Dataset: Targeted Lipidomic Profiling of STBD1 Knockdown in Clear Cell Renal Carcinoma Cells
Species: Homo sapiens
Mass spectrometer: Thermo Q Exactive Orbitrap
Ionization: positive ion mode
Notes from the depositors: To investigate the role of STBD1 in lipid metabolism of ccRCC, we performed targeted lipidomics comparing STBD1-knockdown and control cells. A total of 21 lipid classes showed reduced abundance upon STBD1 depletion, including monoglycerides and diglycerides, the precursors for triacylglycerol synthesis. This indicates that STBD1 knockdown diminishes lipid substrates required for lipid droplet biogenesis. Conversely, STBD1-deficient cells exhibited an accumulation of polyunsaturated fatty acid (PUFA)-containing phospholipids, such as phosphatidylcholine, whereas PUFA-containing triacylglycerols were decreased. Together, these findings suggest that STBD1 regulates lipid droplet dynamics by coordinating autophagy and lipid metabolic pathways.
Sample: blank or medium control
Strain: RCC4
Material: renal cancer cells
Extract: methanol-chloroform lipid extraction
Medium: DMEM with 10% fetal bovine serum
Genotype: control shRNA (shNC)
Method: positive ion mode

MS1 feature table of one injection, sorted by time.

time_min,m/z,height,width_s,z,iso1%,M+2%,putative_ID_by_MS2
16.46,810.755,6.9e5,8,1,50,14,
16.49,952.833,1.7e6,6,1,69,25,TG 58:6; C61H106O6 [M+NH4]+
16.49,1573.431,1.6e6,5,1,116,106,
16.49,1572.430,9.8e5,5,-,-,-,
16.49,978.849,7.9e5,6,1,70,-,TG 60:7; C63H108O6 [M+NH4]+
16.49,957.789,7.3e5,8,1,65,21,
16.54,831.901,4.0e6,6,1,58,-,
16.54,926.817,1.2e6,13,1,71,-,
16.54,931.773,5.9e5,13,1,54,-,C59H104NaO6+
16.60,876.802,3.7e7,6,1,61,20,TG 52:2; C55H102O6 [M+NH4]+
16.60,850.786,3.6e7,5,1,59,18,
16.60,902.817,1.2e7,8,1,65,22,TG 54:3; C57H104O6 [M+NH4]+
16.60,855.741,6.7e6,8,1,57,18,
16.60,881.757,6.5e6,8,1,66,19,
16.60,551.504,3.1e6,5,1,30,8,
16.60,577.519,3.0e6,6,1,48,-,C37H69O4+
16.60,603.535,1.1e6,6,1,52,-,C39H71O4+
16.60,934.879,1.0e6,8,1,61,21,
16.60,918.849,9.6e5,6,1,64,-,
16.60,892.833,9.6e5,8,1,57,-,
16.60,960.896,8.8e5,8,1,72,21,
16.60,920.863,7.8e5,8,1,47,-,
16.60,946.880,6.1e5,8,1,69,-,
16.60,871.716,5.3e5,8,1,55,17,
16.60,897.732,5.3e5,8,1,54,26,
16.60,932.865,4.8e5,6,1,64,-,
16.60,1688.492,4.7e5,5,-,-,-,
16.62,824.770,1.6e7,5,1,57,18,
16.62,829.726,3.4e6,6,1,56,20,
16.62,907.773,2.2e6,8,1,75,22,
16.62,1648.449,1.3e6,5,1,110,74,
16.62,908.863,4.9e5,6,1,72,-,
16.65,928.833,1.1e6,10,1,77,41,TG 56:4; C59H106O6 [M+NH4]+
16.65,369.352,7.3e5,8,-,-,-,
16.65,910.823,4.8e5,8,1,77,21,
16.70,453.229,5.9e5,29,-,-,-,
16.73,890.817,3.1e6,8,1,65,-,TG 53:2; C56H104O6 [M+NH4]+
16.73,895.773,1.2e6,7,1,57,20,
16.73,869.757,1.2e6,7,1,64,19,
16.73,916.833,9.0e5,8,1,70,-,TG 55:3; C58H106O6 [M+NH4]+
16.73,813.731,5.4e5,5,-,-,-,
16.76,864.802,4.2e6,8,1,57,18,TG 51:1; C54H102O6 [M+NH4]+
16.76,838.786,1.7e6,8,1,60,16,TG 49:0; C52H100O6 [M+NH4]+
16.76,954.849,1.6e6,6,1,64,-,TG 58:5; C61H108O6 [M+NH4]+
16.76,980.864,1.2e6,6,1,77,-,TG 60:6; C63H110O6 [M+NH4]+
16.76,808.776,6.8e5,6,1,51,-,
16.76,834.791,5.8e5,8,1,60,26,C53H100O5 [M+NH4]+
16.76,843.742,5.0e5,7,1,64,-,
16.76,537.524,4.9e5,6,1,40,-,
16.76,509.493,4.8e5,6,-,-,-,
16.76,959.804,4.4e5,8,1,58,-,
16.79,1334.327,4.5e6,5,-,-,-,
16.81,369.352,7.6e7,7,1,29,4,
16.81,675.678,7.0e6,7,1,46,-,
16.81,1338.279,3.1e6,7,1,96,-,
16.81,680.633,2.6e6,7,1,52,-,
16.81,663.454,5.8e5,239,1,32,8,Tris(2;4-di-tert-butylphenyl)phosphate; C42H63O4P [M+H]+
16.87,878.817,5.3e7,6,1,63,20,TG 52:1; C55H104O6 [M+NH4]+
16.87,852.802,3.2e7,5,1,60,18,
16.87,904.833,2.9e7,6,1,63,22,TG 54:2; C57H106O6 [M+NH4]+
16.87,883.772,8.0e6,6,1,60,19,
16.87,930.849,5.2e6,6,1,67,24,
16.87,909.788,4.3e6,6,1,59,17,
16.87,579.535,3.7e6,5,1,42,11,
16.87,605.551,2.1e6,6,1,44,12,C39H73O4+
16.87,577.519,2.0e6,6,1,41,-,C37H69O4+
16.87,551.503,1.8e6,5,1,41,-,C35H67O4+
16.87,817.921,1.6e6,5,1,39,-,
16.87,962.911,1.2e6,6,1,67,25,C61H120NO6+
16.87,948.895,1.1e6,8,1,53,22,
16.87,922.877,8.0e5,5,1,49,-,
16.87,935.804,7.5e5,6,1,62,27,
16.87,988.927,6.7e5,5,1,88,22,
16.87,603.535,6.4e5,6,1,36,-,C39H71O4+
16.87,934.881,4.9e5,8,1,71,-,
16.87,946.878,4.8e5,6,1,63,-,
16.87,974.911,4.7e5,6,1,71,-,
16.89,857.757,5.1e6,6,1,59,19,
16.89,920.863,8.9e5,6,1,65,-,
16.89,936.895,8.8e5,6,-,-,-,
16.89,894.847,7.6e5,6,-,-,-,
16.89,899.746,5.1e5,6,1,85,-,
16.89,938.853,4.8e5,8,1,79,-,
16.89,912.838,4.7e5,10,1,89,-,C59H110NO5+
16.92,956.864,5.4e5,10,1,82,56,
16.97,918.849,1.6e6,6,1,67,-,TG 55:2; C58H108O6 [M+NH4]+
16.97,589.556,1.0e6,5,1,44,-,
16.97,897.788,6.9e5,8,1,59,22,
16.97,982.880,4.9e5,8,1,65,-,
17.00,836.807,5.1e6,6,1,61,20,
17.00,537.524,4.7e6,6,1,37,-,
17.00,563.540,4.2e6,6,1,42,-,
17.00,841.762,3.1e6,6,1,56,19,
17.00,892.833,2.9e6,8,1,57,-,TG 53:1; C56H106O6 [M+NH4]+
17.00,862.823,2.5e6,6,1,60,22,
17.00,810.791,2.2e6,5,1,59,-,C51H104NO5+
17.00,815.747,1.7e6,5,1,56,-,
17.00,866.817,1.5e6,8,1,67,19,
17.00,867.778,1.2e6,6,1,66,18,
17.00,819.781,6.2e5,6,1,62,-,C53H102O5 [M+H]+
17.00,565.554,4.7e5,8,1,42,-,
17.08,958.880,1.9e6,8,1,75,30,TG 58:3; C61H112O6 [M+NH4]+
17.08,937.820,1.5e6,6,1,61,22,
17.08,963.836,5.2e5,6,1,53,19,
17.10,880.833,2.0e7,5,1,63,21,TG 52:0; C55H106O6 [M+NH4]+
17.10,906.849,1.6e7,6,1,67,23,TG 54:1; C57H108O6 [M+NH4]+
17.10,932.864,6.1e6,6,1,66,24,TG 56:2; C59H110O6 [M+NH4]+
17.10,885.788,3.9e6,5,1,65,18,
17.10,911.804,3.1e6,6,1,61,20,
17.10,579.535,1.8e6,6,1,40,8,C37H71O4+
17.10,964.926,8.9e5,5,1,67,-,
17.10,607.566,8.7e5,5,1,39,-,
17.10,950.910,7.4e5,6,1,47,19,
17.10,990.942,7.0e5,6,1,62,-,
17.10,605.551,6.7e5,6,1,40,-,C39H73O4+
17.10,922.879,6.2e5,5,1,61,-,
17.10,984.895,5.5e5,6,1,62,27,TG 60:4; C63H114O6 [M+NH4]+
17.10,940.869,5.2e5,6,1,80,32,C61H110O5 [M+NH4]+
17.13,369.352,8.0e5,6,1,29,-,
17.19,946.880,5.9e5,6,1,74,-,TG 57:2; C60H112O6 [M+NH4]+
17.21,864.839,5.5e6,5,1,58,20,
17.21,591.572,3.5e6,5,1,43,-,
17.21,869.794,2.6e6,5,1,59,18,
17.21,890.854,1.1e6,6,1,72,31,
17.21,920.864,7.1e5,8,1,68,-,TG 55:1; C58H110O6 [M+NH4]+
17.21,847.812,6.1e5,5,1,55,-,C55H107O5+
17.21,894.848,4.8e5,10,1,59,20,TG 53:0; C56H108O6 [M+NH4]+
17.21,563.540,4.7e5,6,1,44,-,
17.21,895.809,4.5e5,6,1,65,-,
17.24,565.556,4.7e6,6,1,41,9,
17.24,838.823,3.2e6,6,1,58,-,
17.24,843.778,1.8e6,6,1,59,-,
17.24,537.524,7.4e5,6,1,36,-,
17.29,960.896,4.1e6,6,1,67,25,TG 58:2; C61H114O6 [M+NH4]+
17.29,986.912,1.7e6,6,1,71,28,TG 60:3; C63H116O6 [M+NH4]+
17.29,965.851,8.1e5,6,1,70,-,C61H114NaO6+
17.32,908.865,3.8e6,7,1,62,21,TG 54:0; C57H110O6 [M+NH4]+
17.32,934.880,3.8e6,7,1,65,23,
17.32,939.836,7.7e5,7,1,65,-,
17.32,913.820,7.5e5,7,-,-,-,C57H110O6 [M+Na]+
17.40,948.896,4.4e5,7,1,66,-,TG 57:1; C60H114O6 [M+NH4]+
17.43,892.870,1.1e6,6,1,69,-,
17.43,619.603,5.0e5,6,1,43,-,
17.43,897.825,4.7e5,6,1,59,-,
17.46,866.854,1.3e6,6,1,64,-,
17.46,593.587,1.3e6,6,1,42,-,
17.46,565.556,7.1e5,5,1,42,-,
17.46,871.810,6.9e5,5,1,62,-,
17.48,988.927,3.2e6,6,1,73,26,TG 60:2; C63H118O6 [M+NH4]+
17.48,1014.943,8.5e5,6,1,77,33,TG 62:3; C65H120O6 [M+NH4]+
17.48,993.883,5.9e5,6,1,61,20,
17.51,962.912,3.6e6,6,1,70,25,TG 58:1; C61H116O6 [M+NH4]+
17.51,936.896,1.6e6,5,1,65,20,
17.51,967.867,6.6e5,6,1,66,21,C61H116NaO6+
17.67,990.944,2.4e6,6,1,72,25,TG 60:1; C63H120O6 [M+NH4]+
17.67,1016.959,1.0e6,6,1,79,29,TG 62:2; C65H122O6 [M+NH4]+
17.70,964.928,1.8e6,6,1,68,23,TG 58:0; C61H118O6 [M+NH4]+
17.83,1018.975,6.7e5,6,1,73,28,TG 62:1; C65H124O6 [M+NH4]+
17.86,992.959,6.3e5,6,1,71,-,
20.33,453.229,1.9e6,21,1,15,1,
20.35,352.108,8.4e5,21,1,9,-,
20.38,439.213,1.1e6,21,1,14,1,
20.49,789.804,1.1e7,7,1,58,16,
20.49,395.405,4.0e6,7,2,57,-,
20.49,863.877,2.3e6,7,1,51,17,
20.49,432.442,1.9e6,5,2,61,-,
20.49,811.785,1.8e6,7,1,59,14,
20.49,736.777,1.0e6,5,1,47,10,
20.49,803.783,6.1e5,7,1,55,-,
20.49,850.718,5.7e5,5,1,60,-,
20.49,885.859,5.0e5,5,1,71,-,
20.52,226.951,1.0e6,15,1,3,-,
20.52,430.914,6.8e5,15,1,10,6,
20.52,362.926,6.2e5,15,1,6,-,
20.52,537.522,4.7e5,6,1,33,-,
